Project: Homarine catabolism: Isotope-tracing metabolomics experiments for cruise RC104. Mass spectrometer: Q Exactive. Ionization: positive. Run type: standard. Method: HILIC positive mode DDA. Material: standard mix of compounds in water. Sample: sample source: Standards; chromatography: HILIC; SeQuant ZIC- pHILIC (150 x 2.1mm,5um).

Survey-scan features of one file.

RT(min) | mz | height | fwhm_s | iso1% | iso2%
10.53 | 250.0920 | 1.4e4 | 23 | - | -
10.53 | 215.0888 | 1.3e4 | 19 | - | -
10.53 | 297.0929 | 1.1e4 | 19 | - | -
10.55 | 202.0685 | 2.1e4 | 16 | - | -
10.55 | 74.0330 | 1.1e4 | 24 | - | -
10.55 | 274.0895 | 1.1e4 | 20 | - | -
10.55 | 206.0773 | 7.9e3 | 18 | - | -
10.55 | 202.0559 | 7.9e3 | 11 | - | -
10.57 | 142.0348 | 2.4e4 | 22 | - | -
10.57 | 178.0709 | 1.2e4 | 16 | - | -
10.57 | 123.3939 | 1.2e4 | 11 | - | -
10.57 | 126.0774 | 1.1e4 | 50 | - | -
10.57 | 451.0528 | 1.0e4 | 19 | - | -
10.57 | 85.0289 | 1.0e4 | 14 | - | -
10.57 | 396.3946 | 8.1e3 | 9 | - | -
10.57 | 232.9836 | 7.7e3 | 8 | - | -
10.59 | 184.0454 | 2.4e4 | 17 | - | -
10.59 | 164.6113 | 1.2e4 | 52 | - | -
10.59 | 163.5247 | 1.1e4 | 11 | - | -
10.59 | 97.0288 | 1.0e4 | 18 | - | -
10.59 | 138.0549 | 9.4e3 | 25 | - | -
10.59 | 222.0572 | 8.9e3 | 45 | - | -
10.62 | 206.1022 | 4.0e4 | 23 | - | -
10.62 | 188.0917 | 1.8e4 | 28 | - | -
10.62 | 216.0956 | 1.1e4 | 28 | - | -
10.62 | 213.0940 | 1.0e4 | 13 | - | -
10.62 | 183.1603 | 9.3e3 | 52 | - | -
10.62 | 88.0892 | 8.6e3 | 15 | - | -
10.64 | 96.0448 | 2.4e4 | 22 | - | -
10.64 | 279.1588 | 1.4e4 | 15 | - | -
10.64 | 261.1431 | 8.4e3 | 8 | - | -
10.66 | 126.0550 | 2.5e4 | 19 | - | -
10.66 | 270.1480 | 1.2e4 | 31 | - | -
10.66 | 164.0168 | 1.0e4 | 12 | - | -
10.66 | 239.9640 | 8.1e3 | 23 | - | -
10.66 | 170.0811 | 7.9e3 | 10 | - | -
10.68 | 299.0548 | 1.6e4 | 22 | - | -
10.68 | 215.0884 | 1.4e4 | 25 | - | -
10.68 | 364.0836 | 1.3e4 | 16 | - | -
10.68 | 132.0767 | 9.5e3 | 16 | - | -
10.68 | 317.0274 | 9.4e3 | 16 | - | -
10.68 | 367.0469 | 8.9e3 | 19 | - | -
10.68 | 166.9801 | 8.1e3 | 34 | - | -
10.70 | 284.0776 | 1.1e4 | 12 | - | -
10.70 | 246.0971 | 1.0e4 | 16 | - | -
10.73 | 242.0633 | 3.2e4 | 19 | - | -
10.73 | 305.0591 | 2.2e4 | 22 | - | -
10.73 | 287.1711 | 1.8e4 | 20 | - | -
10.73 | 184.0750 | 8.3e3 | 20 | - | -
10.73 | 263.0694 | 8.1e3 | 11 | - | -
10.75 | 227.1024 | 4.0e4 | 23 | 22 | -
10.75 | 115.0596 | 3.5e4 | 31 | - | -
10.75 | 242.1133 | 1.5e4 | 17 | - | -
10.75 | 216.0953 | 1.1e4 | 23 | - | -
10.75 | 393.1101 | 9.8e3 | 22 | - | -
10.75 | 111.0204 | 8.4e3 | 12 | - | -
10.75 | 232.1541 | 7.9e3 | 15 | - | -
10.77 | 312.1162 | 2.5e4 | 23 | - | -
10.77 | 353.1303 | 1.6e4 | 18 | - | -
10.77 | 161.0920 | 1.2e4 | 21 | - | -
10.77 | 104.0372 | 1.2e4 | 23 | - | -
10.77 | 291.1315 | 1.1e4 | 25 | - | -
10.77 | 215.1025 | 1.0e4 | 22 | - | -
10.77 | 375.1121 | 9.8e3 | 18 | - | -
10.77 | 117.1024 | 9.4e3 | 49 | - | -
10.77 | 81.5211 | 8.7e3 | 19 | - | -
10.77 | 192.1746 | 8.5e3 | 30 | - | -
10.77 | 73.0654 | 8.2e3 | 19 | - | -
10.77 | 285.1998 | 7.9e3 | 19 | - | -
10.80 | 245.1131 | 1.5e4 | 22 | - | -
10.80 | 207.0613 | 1.2e4 | 23 | - | -
10.80 | 107.0607 | 1.1e4 | 60 | - | -
10.80 | 83.0657 | 1.1e4 | 15 | - | -
10.80 | 125.0469 | 9.3e3 | 34 | - | -
10.80 | 139.0282 | 8.3e3 | 34 | - | -
10.80 | 273.1266 | 8.3e3 | 27 | - | -
10.80 | 183.0782 | 8.2e3 | 45 | - | -
10.80 | 392.0761 | 7.8e3 | 14 | - | -
10.80 | 237.0007 | 7.7e3 | 26 | - | -
10.82 | 330.1143 | 2.6e4 | 18 | - | -
10.82 | 202.0710 | 1.2e4 | 18 | - | -
10.82 | 523.8953 | 1.1e4 | 32 | - | -
10.82 | 328.0813 | 1.1e4 | 18 | - | -
10.82 | 141.1134 | 9.6e3 | 39 | - | -
10.82 | 112.0620 | 9.1e3 | 35 | - | -
10.82 | 149.1171 | 8.3e3 | 15 | - | -
10.84 | 115.0601 | 2.6e4 | 10 | - | -
10.84 | 363.0883 | 2.3e4 | 40 | - | -
10.84 | 123.0312 | 2.1e4 | 15 | - | -
10.84 | 437.1000 | 9.8e3 | 12 | - | -
10.84 | 234.1335 | 7.8e3 | 22 | - | -
10.87 | 95.0495 | 2.3e4 | 18 | - | -
10.87 | 171.9593 | 1.0e4 | 35 | - | -
10.87 | 142.0479 | 9.7e3 | 20 | - | -
10.89 | 167.0926 | 9.1e3 | 46 | - | -
10.91 | 123.1124 | 9.7e3 | 28 | - | -
10.91 | 88.1126 | 9.4e3 | 50 | - | -
10.91 | 164.1776 | 9.3e3 | 8 | - | -
10.91 | 139.9879 | 8.6e3 | 35 | - | -
10.93 | 206.0481 | 1.4e4 | 23 | - | -
